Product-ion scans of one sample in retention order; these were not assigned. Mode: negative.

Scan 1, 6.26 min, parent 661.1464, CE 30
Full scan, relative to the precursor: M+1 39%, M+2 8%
'241.219': 45,
'435.087': 29,
'511.169': 100,
'512.173': 51

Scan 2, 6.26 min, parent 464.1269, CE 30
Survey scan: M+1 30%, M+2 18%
'61.988': 100,
'405.233': 8

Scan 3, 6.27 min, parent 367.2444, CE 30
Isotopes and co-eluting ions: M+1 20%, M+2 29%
'93.035': 56,
'189.987': 58,
'293.214': 100

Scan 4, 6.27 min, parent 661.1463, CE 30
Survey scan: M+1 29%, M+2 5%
'103.040': 27,
'241.216': 36,
'331.040': 52,
'475.100': 40,
'495.105': 25,
'511.173': 100,
'512.169': 52,
'623.098': 24,
'639.482': 25

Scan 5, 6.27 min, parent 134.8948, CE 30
'134.048': 1,
'134.868': 4,
'134.895': 100,
'134.922': 1,
'134.939': 1

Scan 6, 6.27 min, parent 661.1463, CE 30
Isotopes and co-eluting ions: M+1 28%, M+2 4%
'148.995': 21,
'241.218': 30,
'331.040': 54,
'343.660': 24,
'415.083': 22,
'435.089': 38,
'455.091': 22,
'476.102': 31,
'495.101': 29,
'499.385': 24,
'511.166': 100,
'512.173': 29,
'529.167': 22,
'560.636': 21

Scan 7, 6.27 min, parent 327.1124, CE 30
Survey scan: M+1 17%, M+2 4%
'66.129': 97,
'113.239': 100,
'126.768': 99,
'131.232': 93,
'134.710': 92,
'155.211': 86,
'159.757': 95,
'216.172': 99

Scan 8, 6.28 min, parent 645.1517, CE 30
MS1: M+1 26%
'109.030': 20,
'175.077': 55,
'227.072': 29,
'241.051': 40,
'359.094': 100,
'379.078': 14,
'399.082': 28,
'419.088': 21,
'469.130': 28,
'479.108': 20,
'512.170': 12,
'517.169': 15,
'627.202': 23,
'627.523': 17

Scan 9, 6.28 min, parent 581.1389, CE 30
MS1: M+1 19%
'64.320': 67,
'116.929': 100,
'163.846': 73,
'164.779': 77,
'393.284': 68

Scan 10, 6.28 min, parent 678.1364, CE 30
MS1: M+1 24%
'139.789': 57,
'174.982': 68,
'241.216': 100,
'272.088': 56

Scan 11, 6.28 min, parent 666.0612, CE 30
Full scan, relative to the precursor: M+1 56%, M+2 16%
'74.008': 4,
'94.959': 1,
'109.860': 1,
'226.269': 1,
'346.918': 1,
'367.301': 2,
'388.965': 1,
'636.059': 2,
'666.061': 100

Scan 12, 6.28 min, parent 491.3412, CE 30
'433.264': 100,
'434.266': 14

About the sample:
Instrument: Thermo Orbitrap Exploris 120
Preparation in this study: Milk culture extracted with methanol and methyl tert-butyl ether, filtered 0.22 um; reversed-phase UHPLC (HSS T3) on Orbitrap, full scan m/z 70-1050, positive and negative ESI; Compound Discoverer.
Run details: method: negative ion mode; material: sterilized milk culture; treatment: psychrophilic isolate inoculated, 6.5 C for 10 days; strain: isolate D73; group: psychrophile
Study: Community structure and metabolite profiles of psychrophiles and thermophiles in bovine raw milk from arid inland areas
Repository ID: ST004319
